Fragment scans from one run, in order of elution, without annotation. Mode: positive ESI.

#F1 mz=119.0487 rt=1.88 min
    64.9960 = 100
    76.9931 = 37
    50.9839 = 32
    91.0077 = 22
    62.9810 = 11
    79.0076 = 7
    66.9854 = 6
    78.0048 = 6
    103.0116 = 3
    88.9923 = 2

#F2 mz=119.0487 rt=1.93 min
    64.9951 = 100
    50.9835 = 17
    62.9820 = 15
    76.9941 = 15
    91.0048 = 9
    65.9985 = 4
    103.0016 = 3

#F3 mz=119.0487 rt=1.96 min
    93.0231 = 100
    91.0076 = 86
    76.9937 = 24
    92.0110 = 8
    105.0210 = 7
    79.0073 = 6
    94.0267 = 5
    50.9839 = 3

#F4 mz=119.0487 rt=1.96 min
    91.0068 = 100
    76.9936 = 99
    93.0233 = 25
    64.9960 = 19
    79.0084 = 12
    92.0112 = 9
    77.9961 = 9
    105.0233 = 5
    50.9833 = 5
    103.0047 = 4

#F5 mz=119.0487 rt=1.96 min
    50.9836 = 100
    76.9937 = 54
    64.9963 = 42
    91.0072 = 28
    49.9763 = 8
    62.9811 = 6
    66.9861 = 5
    65.9977 = 5
    52.9964 = 5
    78.0014 = 5

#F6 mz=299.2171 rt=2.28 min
    137.0786 = 100
    141.0246 = 79
    281.0609 = 65
    283.1469 = 61
    257.7985 = 46
    284.9995 = 19
    282.2169 = 14

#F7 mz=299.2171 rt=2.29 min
    56.9908 = 100
    299.2132 = 69
    95.0358 = 67
    228.1749 = 65
    108.0406 = 61
    250.9219 = 59
    172.0163 = 59
    255.0735 = 56
    121.0521 = 54
    283.1842 = 53

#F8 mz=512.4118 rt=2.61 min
    512.4064 = 100
    495.3789 = 51
    71.0826 = 14
    89.0565 = 14
    496.4072 = 13
    327.2044 = 10
    133.0825 = 9
    118.0882 = 8
    57.0651 = 7
    196.1345 = 6

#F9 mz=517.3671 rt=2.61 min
    517.3622 = 100
    265.0819 = 11
    417.2878 = 10
    255.1814 = 8
    252.1678 = 8
    501.4063 = 7
    501.3095 = 7
    441.3772 = 6
    471.3603 = 5
    131.0279 = 5

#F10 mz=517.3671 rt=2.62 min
    517.3603 = 100
    105.0634 = 20
    73.0613 = 17
    89.0554 = 17
    251.1100 = 16
    81.0654 = 15
    295.1861 = 15
    289.1860 = 13
    119.0836 = 12
    387.2849 = 12

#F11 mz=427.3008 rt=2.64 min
    107.0844 = 100
    69.0702 = 77
    199.1442 = 61
    57.0666 = 54
    221.1138 = 52
    69.0330 = 52
    93.0739 = 43
    121.0677 = 30
    285.2109 = 26
    295.1651 = 22

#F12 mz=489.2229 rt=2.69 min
    105.0694 = 100
    489.2269 = 38
    119.0490 = 13
    111.0427 = 7
    106.0741 = 6
    229.0876 = 5
    383.1488 = 4
    233.1152 = 4
    369.1744 = 3
    370.1652 = 3

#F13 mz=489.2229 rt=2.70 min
    105.0701 = 100
    119.0501 = 11
    106.0706 = 9
    83.0828 = 3
    111.0402 = 3
    121.0613 = 3
    249.1167 = 3
    135.0897 = 2
    143.0808 = 2
    431.2670 = 2

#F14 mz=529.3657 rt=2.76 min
    529.3636 = 100
    303.1748 = 22
    247.2542 = 17
    57.0682 = 11
    157.0823 = 10
    293.1637 = 9
    445.2783 = 8
    363.3197 = 8
    471.3486 = 8
    313.2700 = 7

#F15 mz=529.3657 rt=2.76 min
    529.3730 = 100
    83.0841 = 61
    139.0764 = 56
    55.0533 = 52
    71.0863 = 48
    129.0525 = 45
    143.0872 = 45
    207.1014 = 41
    392.2530 = 40
    305.1285 = 37

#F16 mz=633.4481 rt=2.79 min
    633.4548 = 100
    61.0889 = 2
    381.1622 = 2
    133.0899 = 1
    492.3021 = 1
    493.3474 = 1
    419.3114 = 1
    532.2336 = 1
    334.2010 = 1
    154.0820 = 1

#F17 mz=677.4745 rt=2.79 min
    677.4736 = 100
    254.1149 = 16
    193.0772 = 9
    494.2458 = 8
    442.2932 = 7
    374.3265 = 6
    536.4686 = 6
    371.8888 = 6
    140.0639 = 6
    344.9960 = 5

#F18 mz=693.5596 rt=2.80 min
    693.5614 = 100
    568.0034 = 3
    595.0959 = 1
    585.3879 = 1
    380.2164 = 1
    61.9778 = 1
    675.4398 = 1
    581.8418 = 1
    543.2509 = 1
    565.3007 = 1

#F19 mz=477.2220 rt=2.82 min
    133.0841 = 100
    459.2948 = 84
    141.0495 = 75
    462.2785 = 72
    280.0618 = 64
    339.2737 = 57
    374.3278 = 57
    304.2832 = 56
    71.0834 = 55
    279.0728 = 53

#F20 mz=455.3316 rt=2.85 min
    69.0683 = 100
    89.0585 = 63
    119.0550 = 37

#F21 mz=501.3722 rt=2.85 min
    501.3714 = 100
    233.2252 = 23
    105.0732 = 19
    468.3416 = 18
    403.3405 = 18
    321.1898 = 15
    149.0424 = 12
    437.3035 = 10
    205.0654 = 10
    443.3531 = 10

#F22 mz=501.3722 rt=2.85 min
    501.3745 = 100
    126.0191 = 31
    149.0473 = 20
    441.3625 = 19
    224.1331 = 17
    247.1292 = 17
    300.2867 = 15
    403.3261 = 15
    429.2859 = 13
    59.0455 = 12

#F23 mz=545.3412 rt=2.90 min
    545.3454 = 100
    501.3377 = 1
    348.2584 = 1
    337.2105 = 1
    413.3218 = 1
    529.5930 = 1

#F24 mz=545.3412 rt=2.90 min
    545.3337 = 100
    121.1007 = 59
    487.3373 = 21
    359.2227 = 21
    319.2209 = 21
    123.0429 = 19
    418.2699 = 16
    119.0302 = 14
    387.2749 = 14
    489.3922 = 12

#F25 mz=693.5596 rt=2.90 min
    693.5649 = 100
    171.0101 = 1
    242.2891 = 1

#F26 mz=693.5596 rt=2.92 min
    693.5675 = 100
    449.2555 = 1
    508.3533 = 1
    590.3589 = 1

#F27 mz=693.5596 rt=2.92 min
    693.5663 = 100
    635.4957 = 2
    276.1459 = 1
    309.2665 = 1
    574.4751 = 1
    587.3246 = 1
    670.0430 = 1
    513.4094 = 1

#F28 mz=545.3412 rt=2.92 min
    545.3441 = 100
    284.8128 = 9
    119.0467 = 8
    429.3589 = 8
    462.2493 = 6
    323.1493 = 5
    531.3613 = 5
    413.3264 = 4
    306.0578 = 4
    313.2803 = 4

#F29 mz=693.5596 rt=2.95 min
    693.5642 = 100
    569.3939 = 2
    447.3845 = 2
    203.1018 = 2
    223.0833 = 1
    119.0508 = 1
    175.1077 = 1
    367.2356 = 1
    561.4281 = 1
    345.2061 = 1

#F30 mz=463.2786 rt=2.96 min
    463.2822 = 100
    355.2151 = 8
    376.4112 = 7
    356.2364 = 5
    353.2643 = 4
    428.3120 = 3
    111.1120 = 3
    429.7014 = 3
    169.0820 = 3
    355.7720 = 2

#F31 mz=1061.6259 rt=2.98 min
    1061.6320 = 100
    398.1756 = 1
    914.5643 = 1
    775.3292 = 1

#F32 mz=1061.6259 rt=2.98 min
    1061.6351 = 100
    868.5750 = 1
    791.4131 = 1
    629.2863 = 1
    753.4476 = 1
    443.1789 = 1
    764.5127 = 1
    787.4061 = 1
    659.2846 = 1
    668.4565 = 1

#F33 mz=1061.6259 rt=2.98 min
    1061.6366 = 100
    914.5493 = 2
    68.0060 = 1
    157.1196 = 1
    549.3862 = 1
    604.2532 = 1
    915.5468 = 1
    806.3165 = 1
    358.1355 = 1
    585.1731 = 1

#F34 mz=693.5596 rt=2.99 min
    693.5638 = 100
    177.0489 = 2
    293.2026 = 2
    677.4512 = 2
    282.1539 = 1
    249.1114 = 1
    281.1313 = 1
    637.4206 = 1
    576.3702 = 1
    690.3661 = 1

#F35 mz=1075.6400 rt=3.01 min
    1075.6454 = 100
    962.1229 = 1
    59.0474 = 1
    549.2545 = 1

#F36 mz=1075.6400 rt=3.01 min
    1075.6467 = 100
    928.5538 = 1
    549.2630 = 1
    618.2808 = 1
    211.0817 = 1

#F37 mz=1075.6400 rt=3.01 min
    1075.6473 = 100
    928.5585 = 1
    87.0502 = 1
    381.1958 = 1
    866.5627 = 1
    929.5654 = 1
    668.4554 = 1
    1031.5981 = 1
    771.4565 = 1
    592.4023 = 1

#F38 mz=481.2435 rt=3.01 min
    481.2442 = 100
    151.0714 = 10
    111.0069 = 10
    463.4102 = 7
    445.3620 = 7
    109.0672 = 6
    466.1837 = 6
    464.3477 = 5
    326.2478 = 5
    381.2893 = 5

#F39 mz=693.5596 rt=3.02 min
    693.5624 = 100
    688.0898 = 5
    505.3388 = 4
    531.3668 = 2
    678.4984 = 2
    253.7909 = 2
    284.8256 = 2
    417.2989 = 2
    97.1010 = 2
    555.4782 = 1

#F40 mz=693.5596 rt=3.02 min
    693.5597 = 100
    59.0515 = 20
    216.1410 = 9
    173.1139 = 8
    87.0428 = 5
    397.2176 = 4
    276.0971 = 4
    312.2855 = 4
    376.2021 = 4
    222.1218 = 3

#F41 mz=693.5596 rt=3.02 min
    693.5600 = 100
    129.0520 = 17
    62.9814 = 14
    477.4421 = 13
    123.0520 = 12
    59.0509 = 11
    637.4393 = 11
    351.1930 = 11
    339.2432 = 10
    349.1617 = 10

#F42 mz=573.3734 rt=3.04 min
    573.3765 = 100
    515.3918 = 2
    431.2975 = 1
    507.3539 = 1
    571.0536 = 1
    431.3585 = 1

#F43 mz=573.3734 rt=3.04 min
    573.3704 = 100
    248.0921 = 12
    329.2202 = 9
    273.1559 = 7
    359.2487 = 7
    529.3560 = 5
    263.1213 = 4
    85.1059 = 4
    518.3634 = 3
    437.2996 = 1

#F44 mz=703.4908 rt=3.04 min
    703.4987 = 100
    619.3559 = 3
    451.3267 = 3
    669.5864 = 2
    685.5226 = 2
    620.3906 = 2
    344.1000 = 2
    588.4368 = 2
    701.9017 = 2
    395.1768 = 1

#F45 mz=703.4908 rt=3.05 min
    703.4983 = 100
    119.0454 = 8
    435.2336 = 7
    326.1295 = 7
    436.2348 = 6
    489.3816 = 5
    293.1077 = 5
    288.9886 = 5
    563.5065 = 4
    464.1183 = 4

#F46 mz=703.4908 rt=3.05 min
    703.4931 = 100
    64.9784 = 12
    121.0612 = 11
    216.0363 = 11
    427.3029 = 11
    435.2309 = 11
    288.0884 = 11
    83.0864 = 11
    266.2451 = 10
    231.1180 = 10

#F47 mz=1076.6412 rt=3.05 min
    1076.6453 = 100
    535.1635 = 5
    794.3577 = 3
    883.5534 = 2
    1011.4477 = 2
    786.5332 = 1
    1071.7264 = 1
    702.7401 = 1

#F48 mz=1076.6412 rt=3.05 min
    1076.6434 = 100
    826.4731 = 5
    315.1129 = 4
    1042.5450 = 4
    619.3540 = 4
    412.1509 = 3
    868.6111 = 3
    158.9655 = 2
    553.4315 = 2
    715.4280 = 2

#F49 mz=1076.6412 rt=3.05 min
    1076.6455 = 100
    547.1055 = 11
    815.4720 = 9
    485.1952 = 8
    969.2195 = 7
    817.5107 = 7
    468.1800 = 7
    704.2817 = 7
    428.2271 = 7
    535.4529 = 7

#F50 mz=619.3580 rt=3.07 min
    619.3605 = 100
    292.2291 = 4
    587.4252 = 3
    605.4504 = 3
    617.1107 = 2
    384.2245 = 1
    522.4099 = 1
    463.3788 = 1

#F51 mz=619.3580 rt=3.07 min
    619.3646 = 100
    296.1051 = 18
    280.1145 = 16
    83.0541 = 15
    111.1176 = 15
    247.1276 = 12
    235.1230 = 12
    336.1874 = 11
    191.1339 = 10
    504.3276 = 9

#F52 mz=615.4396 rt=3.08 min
    321.2420 = 100
    323.2585 = 45
    317.1659 = 41
    433.3350 = 40
    322.2435 = 38
    441.3333 = 37
    375.2855 = 36
    172.1411 = 27
    513.3459 = 27
    544.4595 = 26

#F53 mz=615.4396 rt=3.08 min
    81.0690 = 100
    559.4220 = 96
    137.1290 = 82
    277.1057 = 71
    573.3456 = 70
    425.2962 = 59
    137.0153 = 58
    181.1528 = 57
    194.0857 = 57
    89.0493 = 53

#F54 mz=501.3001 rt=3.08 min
    501.2990 = 100
    311.2948 = 6
    487.4344 = 6
    398.2516 = 6
    457.3635 = 4
    480.0666 = 3
    458.3768 = 3
    331.2605 = 3
    437.2637 = 2
    445.3587 = 1

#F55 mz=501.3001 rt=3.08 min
    501.3000 = 100
    73.0430 = 12
    123.0393 = 11
    238.2467 = 10
    373.2900 = 10
    84.0846 = 9
    473.1004 = 8
    443.3405 = 7
    99.0447 = 7
    124.0548 = 6

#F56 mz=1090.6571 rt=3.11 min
    1090.6653 = 100
    696.4550 = 1
    1081.2443 = 1
    694.8427 = 1
    1084.7020 = 1
    1052.7666 = 1
    1079.6639 = 1
    546.3641 = 1

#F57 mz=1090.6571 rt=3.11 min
    1090.6675 = 100
    457.2076 = 2
    604.2698 = 2
    257.1055 = 2
    1003.3154 = 1
    943.5715 = 1
    833.2645 = 1
    782.5152 = 1
    939.2586 = 1
    841.2069 = 1

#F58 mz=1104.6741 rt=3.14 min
    1104.6792 = 100
    1076.6666 = 1
    752.3339 = 1
    957.6179 = 1
    1099.3059 = 1
    1097.9305 = 1
    1100.7623 = 1
    844.6072 = 1

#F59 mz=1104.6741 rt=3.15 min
    1104.6807 = 100
    957.6058 = 2
    911.6152 = 2
    268.1034 = 1
    1098.5233 = 1
    891.1792 = 1
    857.5352 = 1
    1102.5276 = 1
    930.8284 = 1
    1062.0719 = 1

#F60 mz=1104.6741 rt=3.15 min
    1104.6820 = 100
    442.1625 = 3
    1087.6763 = 2
    742.4556 = 2
    647.3915 = 2
    999.6618 = 2
    563.4119 = 1
    191.0867 = 1
    583.3583 = 1
    600.2986 = 1

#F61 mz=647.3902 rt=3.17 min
    647.3918 = 100
    134.0341 = 7
    217.0797 = 6
    172.0831 = 5
    645.2042 = 4
    121.0655 = 3
    222.1179 = 3
    105.0670 = 2
    546.3484 = 1
    527.3218 = 1

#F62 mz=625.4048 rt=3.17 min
    105.0684 = 100
    625.4057 = 87
    358.2932 = 29
    106.0734 = 24
    591.4440 = 21
    255.1162 = 16
    100.0526 = 12
    385.3008 = 11
    314.2852 = 8
    149.1271 = 8

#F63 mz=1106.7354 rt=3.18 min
    1106.7440 = 100
    573.7274 = 2
    838.4742 = 2
    308.1855 = 1
    1080.6869 = 1
    165.9554 = 1
    624.3650 = 1
    661.3765 = 1
    784.5972 = 1

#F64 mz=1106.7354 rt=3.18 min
    1106.7476 = 100
    838.4661 = 2
    959.6943 = 2
    1088.7324 = 1
    501.3001 = 1
    661.3772 = 1
    1042.0717 = 1
    583.4353 = 1
    1099.9246 = 1

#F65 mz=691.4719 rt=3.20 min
    691.4728 = 100
    435.2364 = 17
    436.2398 = 5
    525.1801 = 1
    323.1500 = 1
    407.1570 = 1
    433.0776 = 1
    437.2320 = 1

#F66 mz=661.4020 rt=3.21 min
    661.4086 = 100
    495.2617 = 1
    563.3687 = 1
    573.4783 = 1
    657.2042 = 1

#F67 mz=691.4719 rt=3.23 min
    691.4777 = 100
    435.2355 = 7
    453.2456 = 2
    407.2603 = 1
    436.2231 = 1
    378.9297 = 1
    155.9333 = 1
    379.1601 = 1
    436.2671 = 1
    436.3859 = 1

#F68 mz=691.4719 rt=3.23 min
    691.4695 = 100
    435.2336 = 59
    436.2399 = 20
    437.2350 = 7
    521.3844 = 3
    453.2527 = 2
    621.3711 = 2

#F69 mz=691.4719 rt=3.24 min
    435.2365 = 100
    436.2382 = 27
    437.2391 = 5
    453.2458 = 4

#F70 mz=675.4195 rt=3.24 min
    675.4253 = 100

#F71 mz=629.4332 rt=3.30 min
    629.4349 = 100
    417.3291 = 14
    125.1351 = 11
    317.1658 = 7
    612.5648 = 6
    514.3871 = 6
    337.2842 = 5
    223.1283 = 4
    613.9116 = 4
    525.4492 = 3

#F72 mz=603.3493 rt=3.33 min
    603.3544 = 100
    295.1832 = 1
    321.2005 = 1
    242.2773 = 1

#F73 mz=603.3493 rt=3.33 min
    603.3540 = 100
    363.2452 = 4
    170.0886 = 4
    320.2223 = 3
    229.2147 = 3
    321.2641 = 3
    491.3072 = 2
    557.4733 = 2
    293.2142 = 2
    293.1370 = 2

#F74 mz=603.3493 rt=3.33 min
    603.3520 = 100
    169.1111 = 17
    151.0406 = 17
    274.1899 = 16
    311.1549 = 13
    53.0355 = 12
    321.2408 = 11
    87.0421 = 9
    116.0498 = 6
    137.1290 = 6

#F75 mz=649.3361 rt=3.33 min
    649.3427 = 100
    306.0951 = 27
    605.4700 = 21
    633.5245 = 10
    635.5275 = 10
    634.4825 = 8
    155.1143 = 7
    637.0793 = 6
    489.4344 = 5
    605.5113 = 5

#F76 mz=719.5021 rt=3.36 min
    719.5056 = 100
    435.2324 = 31
    436.2386 = 11
    453.2397 = 1
    187.8080 = 1
    601.3906 = 1
    566.2708 = 1

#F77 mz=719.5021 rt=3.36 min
    719.5074 = 100
    435.2334 = 89
    436.2360 = 16
    437.2588 = 5
    232.2118 = 3
    453.2392 = 2
    59.0626 = 2

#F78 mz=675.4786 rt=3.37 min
    675.4849 = 100
    391.2094 = 32
    335.2119 = 3
    137.0733 = 2
    373.9153 = 2
    392.2201 = 2
    393.2181 = 2
    389.3386 = 2
    673.0679 = 1
    409.2090 = 1

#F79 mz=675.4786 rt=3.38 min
    391.2070 = 100
    675.4817 = 98
    392.2113 = 24
    661.4301 = 16
    89.9979 = 5
    393.2105 = 4
    137.0959 = 3
    609.4744 = 3
    643.5186 = 2
    660.9337 = 2

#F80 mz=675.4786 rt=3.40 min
    675.4788 = 100
    391.2065 = 72
    392.2061 = 14
    567.3229 = 4
    621.3610 = 3
    335.1501 = 3
    409.2130 = 3
    393.2083 = 2
    547.2706 = 2
    605.3680 = 2

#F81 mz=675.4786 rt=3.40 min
    391.2097 = 100
    392.2135 = 25
    393.2096 = 7
    409.2173 = 6
    193.1146 = 4
    491.2172 = 3
    83.0846 = 3
    57.0709 = 3
    96.0162 = 3
    335.2162 = 3

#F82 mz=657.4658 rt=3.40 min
    657.4692 = 100
    317.1778 = 1
    341.2990 = 1
    600.3770 = 1

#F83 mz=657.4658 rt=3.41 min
    657.4687 = 100
    317.1735 = 34
    318.1742 = 9
    601.4130 = 5
    341.3018 = 5
    373.1898 = 4
    374.2000 = 3
    261.1104 = 3
    121.1098 = 3
    123.1261 = 3

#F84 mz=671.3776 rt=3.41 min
    671.3774 = 100
    335.2653 = 25
    546.4780 = 12
    380.7832 = 10
    170.1112 = 10
    654.4587 = 9
    360.0385 = 8
    665.4913 = 8
    391.2298 = 7
    634.4985 = 6

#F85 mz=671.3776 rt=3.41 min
    671.3801 = 100
    391.2057 = 74
    240.2297 = 67
    343.3003 = 66
    87.0445 = 53
    111.0774 = 32
    277.1464 = 25
    357.0634 = 22
    366.7656 = 19
    329.2946 = 18

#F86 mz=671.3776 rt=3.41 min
    391.2086 = 100
    240.2408 = 71
    389.2248 = 37
    193.1185 = 31
    241.2311 = 31
    137.1304 = 30
    55.0516 = 23
    347.1573 = 20
    249.1777 = 20
    129.9913 = 20

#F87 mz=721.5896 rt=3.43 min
    721.5946 = 100
    721.5268 = 2

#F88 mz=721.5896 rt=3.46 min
    721.5933 = 100
    210.5137 = 1

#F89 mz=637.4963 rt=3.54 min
    637.4999 = 100
    69.0697 = 9
    297.0758 = 8
    123.1149 = 6
    342.3159 = 4
    581.2872 = 4
    282.0560 = 3
    281.0553 = 3
    265.1610 = 3
    615.8621 = 2

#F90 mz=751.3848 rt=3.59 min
    751.3880 = 100
    683.5069 = 2
    312.2970 = 2
    168.1095 = 2
    203.1200 = 1
    542.4373 = 1
    733.3773 = 1
    717.5514 = 1
    304.9704 = 1
    505.3148 = 1

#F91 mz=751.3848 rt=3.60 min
    751.3878 = 100
    88.0470 = 7
    338.0803 = 5
    168.1099 = 4
    285.2807 = 3
    534.0997 = 2
    405.2449 = 2
    477.3427 = 2
    695.4623 = 2
    543.4570 = 1

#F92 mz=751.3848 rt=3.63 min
    751.3866 = 100
    748.4007 = 3
    747.1332 = 3
    723.5797 = 2
    197.0737 = 2
    181.9340 = 2
    647.4974 = 2
    293.2015 = 1
    749.0154 = 1
    640.6087 = 1

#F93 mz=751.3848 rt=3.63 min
    751.3825 = 100
    321.0839 = 10
    57.0717 = 9
    195.0963 = 9
    87.0434 = 8
    549.2736 = 7
    701.5989 = 7
    347.2065 = 5
    465.3911 = 5
    665.5011 = 4

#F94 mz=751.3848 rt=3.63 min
    371.2687 = 100
    101.0575 = 96
    435.1601 = 88
    698.4827 = 71
    595.3928 = 71
    563.4614 = 69
    417.1578 = 68
    337.0645 = 65
    443.3412 = 62
    483.2930 = 60

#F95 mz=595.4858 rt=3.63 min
    595.4851 = 100
    143.1084 = 6
    553.4259 = 4
    281.0450 = 4
    552.4973 = 2
    473.3092 = 2
    417.6646 = 1
    393.0728 = 1
    579.5207 = 1

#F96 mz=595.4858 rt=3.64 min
    595.4937 = 100
    244.1874 = 15
    394.0752 = 9
    73.0246 = 8
    301.7272 = 7
    109.0970 = 6
    524.1099 = 6
    89.0583 = 5
    538.4830 = 4
    161.0887 = 3

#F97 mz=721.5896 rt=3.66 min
    721.5936 = 100
    215.1635 = 2
    363.1790 = 1
    397.2718 = 1
    339.2983 = 1

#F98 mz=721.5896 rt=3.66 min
    721.5944 = 100
    397.2734 = 2
    398.2794 = 1
    400.2639 = 1
    205.0806 = 1
    149.1353 = 1
    685.5500 = 1
    323.1986 = 1
    436.2390 = 1
    59.0489 = 1

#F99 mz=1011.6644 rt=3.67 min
    1011.6743 = 100
    727.3960 = 9
    715.4792 = 4
    771.5930 = 3
    966.1004 = 2
    857.8124 = 2
    727.3253 = 1
    728.4128 = 1
    786.7363 = 1
    781.1463 = 1

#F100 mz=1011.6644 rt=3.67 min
    1011.6723 = 100
    727.3989 = 20
    359.1839 = 13
    125.0342 = 11
    699.4189 = 9
    728.4075 = 7
    603.2592 = 4
    906.8030 = 4
    729.3672 = 4
    345.2190 = 4

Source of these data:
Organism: Antarctic bacteria
Mass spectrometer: Agilent QTOF
Dataset: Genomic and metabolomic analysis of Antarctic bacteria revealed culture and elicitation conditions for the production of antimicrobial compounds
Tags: Metabolome, Antarctic, Bacteria
